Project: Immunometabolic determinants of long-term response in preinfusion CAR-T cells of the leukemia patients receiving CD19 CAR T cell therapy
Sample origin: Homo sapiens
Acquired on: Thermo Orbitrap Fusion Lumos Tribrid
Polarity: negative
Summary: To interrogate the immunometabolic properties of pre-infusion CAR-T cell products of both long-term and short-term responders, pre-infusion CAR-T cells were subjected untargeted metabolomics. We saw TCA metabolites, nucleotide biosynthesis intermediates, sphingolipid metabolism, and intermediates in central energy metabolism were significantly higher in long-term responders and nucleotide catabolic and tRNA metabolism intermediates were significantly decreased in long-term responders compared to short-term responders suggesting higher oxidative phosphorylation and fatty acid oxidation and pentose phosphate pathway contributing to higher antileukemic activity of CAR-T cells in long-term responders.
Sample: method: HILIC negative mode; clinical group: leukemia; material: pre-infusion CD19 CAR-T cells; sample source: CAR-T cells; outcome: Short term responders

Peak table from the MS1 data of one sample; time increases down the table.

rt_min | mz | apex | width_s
8.98 | 315.880 | 4.9e4 | 10
8.98 | 218.933 | 4.2e4 | 18
8.98 | 396.854 | 3.2e4 | 7
8.99 | 482.010 | 8.7e4 | 4
8.99 | 96.965 | 8.5e4 | 4
8.99 | 85.029 | 8.4e4 | 19
8.99 | 311.169 | 4.9e4 | 26
8.99 | 374.846 | 4.3e4 | 11
8.99 | 468.802 | 3.9e4 | 14
8.99 | 202.132 | 3.6e4 | 5
8.99 | 76.970 | 3.2e4 | 10
8.99 | 166.051 | 2.6e4 | 5
9.00 | 116.025 | 1.9e5 | 13
9.00 | 460.028 | 7.7e4 | 5
9.00 | 601.140 | 2.6e4 | 4
9.01 | 112.999 | 3.0e5 | 8
9.01 | 554.823 | 9.1e4 | 10
9.01 | 276.895 | 8.8e4 | 13
9.01 | 131.035 | 6.4e4 | 6
9.01 | 89.814 | 5.0e4 | 4
9.01 | 312.891 | 3.4e4 | 4
9.02 | 234.914 | 1.7e5 | 10
9.02 | 456.846 | 1.5e5 | 10
9.02 | 95.025 | 1.5e5 | 94
9.02 | 89.021 | 6.9e4 | 50
9.02 | 243.864 | 6.3e4 | 25
9.02 | 352.861 | 4.0e4 | 12
9.02 | 378.981 | 3.8e4 | 15
9.02 | 358.869 | 3.5e4 | 6
9.03 | 175.946 | 7.7e4 | 12
9.03 | 356.999 | 5.4e4 | 5
9.03 | 286.945 | 3.1e4 | 6
9.03 | 111.020 | 2.8e5 | 4
9.03 | 325.078 | 1.7e5 | 4
9.03 | 423.055 | 5.9e4 | 3
9.03 | 429.059 | 5.6e4 | 4
9.03 | 334.126 | 3.8e4 | 3
9.03 | 576.805 | 3.2e4 | 7
9.03 | 226.987 | 2.9e4 | 6
9.04 | 140.012 | 2.7e5 | 4
9.04 | 191.012 | 7.4e4 | 28
9.05 | 166.975 | 5.7e4 | 8
9.05 | 463.067 | 4.9e4 | 9
9.05 | 201.987 | 3.5e4 | 5
9.06 | 91.030 | 1.4e5 | 4
9.06 | 177.034 | 7.6e4 | 40
9.06 | 289.068 | 6.5e4 | 4
9.06 | 271.057 | 5.3e4 | 2
9.06 | 202.129 | 4.7e4 | 8
9.06 | 695.000 | 3.9e4 | 5
9.07 | 112.015 | 1.7e5 | 48
9.07 | 575.040 | 1.3e5 | 5
9.07 | 577.004 | 7.9e4 | 6
9.07 | 499.045 | 5.6e4 | 5
9.07 | 497.038 | 5.1e4 | 4
9.07 | 202.122 | 3.3e4 | 6
9.07 | 88.015 | 3.2e4 | 4
9.07 | 144.030 | 3.1e4 | 25
9.08 | 597.022 | 2.5e5 | 5
9.08 | 379.086 | 2.4e5 | 5
9.08 | 439.107 | 1.5e5 | 5
9.08 | 553.058 | 1.1e5 | 4
9.08 | 737.198 | 1.1e5 | 3
9.08 | 85.030 | 7.7e4 | 42
9.08 | 673.017 | 7.5e4 | 5
9.08 | 89.276 | 7.1e4 | 5
9.08 | 89.278 | 5.6e4 | 4
9.08 | 212.971 | 5.5e4 | 12
9.08 | 89.814 | 5.1e4 | 6
9.08 | 399.060 | 4.4e4 | 5
9.08 | 457.029 | 3.0e4 | 4
9.08 | 520.105 | 2.7e4 | 4
9.09 | 202.058 | 2.6e5 | 3
9.09 | 558.064 | 2.3e5 | 4
9.09 | 193.024 | 1.8e5 | 41
9.09 | 202.103 | 1.7e5 | 5
9.09 | 723.202 | 1.2e5 | 4
9.09 | 136.965 | 4.8e4 | 5
9.09 | 739.162 | 3.4e4 | 5
9.10 | 252.952 | 1.4e5 | 5
9.10 | 202.048 | 1.2e5 | 5
9.10 | 310.957 | 1.1e5 | 3
9.10 | 131.035 | 7.8e4 | 2
9.10 | 176.028 | 5.3e4 | 48
9.10 | 294.908 | 4.7e4 | 7
9.10 | 90.028 | 3.7e4 | 16
9.10 | 232.902 | 3.3e4 | 13
9.11 | 232.952 | 2.0e5 | 5
9.11 | 195.034 | 1.2e5 | 20
9.11 | 312.919 | 9.0e4 | 5
9.11 | 214.942 | 8.3e4 | 4
9.11 | 293.063 | 5.8e4 | 5
9.11 | 461.078 | 4.3e4 | 8
9.11 | 158.939 | 3.3e4 | 14
9.11 | 351.027 | 2.9e4 | 4
9.12 | 112.012 | 5.5e4 | 40
9.12 | 252.942 | 5.1e4 | 5
9.12 | 132.038 | 4.4e4 | 41
9.12 | 271.081 | 4.0e4 | 7
9.12 | 608.977 | 2.6e4 | 6
